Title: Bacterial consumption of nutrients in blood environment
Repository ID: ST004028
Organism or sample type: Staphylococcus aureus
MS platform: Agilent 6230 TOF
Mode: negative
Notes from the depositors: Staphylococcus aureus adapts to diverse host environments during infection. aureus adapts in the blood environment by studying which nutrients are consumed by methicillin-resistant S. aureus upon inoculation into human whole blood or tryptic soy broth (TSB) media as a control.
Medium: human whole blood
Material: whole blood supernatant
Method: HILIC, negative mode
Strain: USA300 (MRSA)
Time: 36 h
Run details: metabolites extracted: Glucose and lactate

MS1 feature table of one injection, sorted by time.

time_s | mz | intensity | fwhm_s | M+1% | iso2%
10 | 236.956 | 6.4e3 | 12 | - | -
12 | 499.147 | 6.4e3 | 17 | - | -
14 | 144.028 | 7.2e3 | 28 | - | -
15 | 203.051 | 7.0e3 | 6 | - | -
15 | 440.230 | 6.9e3 | 15 | - | -
18 | 264.933 | 1.4e4 | 8 | - | -
18 | 1038.004 | 8.8e3 | 33 | - | -
18 | 111.885 | 8.8e3 | 15 | - | -
20 | 445.071 | 9.7e3 | 15 | - | -
21 | 323.161 | 9.2e3 | 35 | - | -
22 | 166.834 | 1.1e4 | 33 | - | -
22 | 224.823 | 8.3e3 | 29 | - | -
22 | 286.931 | 8.3e3 | 11 | - | -
22 | 441.103 | 7.4e3 | 26 | - | -
23 | 286.925 | 8.5e3 | 19 | - | -
23 | 137.965 | 7.9e3 | 27 | - | -
23 | 214.007 | 7.4e3 | 11 | - | -
25 | 309.154 | 1.2e4 | 33 | - | -
25 | 284.043 | 6.6e3 | 7 | - | -
26 | 222.950 | 9.4e3 | 29 | - | -
27 | 164.008 | 8.2e3 | 7 | - | -
27 | 329.149 | 7.3e3 | 11 | - | -
28 | 213.876 | 6.5e3 | 30 | - | -
29 | 111.879 | 8.7e3 | 14 | - | -
30 | 355.111 | 1.1e4 | 24 | - | -
30 | 201.041 | 1.1e4 | 6 | - | -
30 | 393.171 | 8.7e3 | 36 | - | -
30 | 412.141 | 6.7e3 | 10 | - | -
31 | 283.133 | 9.2e3 | 16 | - | -
31 | 135.899 | 6.6e3 | 19 | - | -
32 | 136.887 | 2.0e4 | 13 | - | -
32 | 136.861 | 1.7e4 | 9 | - | -
32 | 164.006 | 9.2e3 | 11 | - | -
32 | 166.015 | 7.1e3 | 14 | - | -
32 | 460.329 | 6.8e3 | 27 | - | -
32 | 426.154 | 6.7e3 | 11 | - | -
34 | 264.968 | 1.6e4 | 4 | - | -
34 | 295.121 | 9.2e3 | 30 | - | -
34 | 222.048 | 6.9e3 | 21 | - | -
34 | 217.041 | 6.7e3 | 13 | - | -
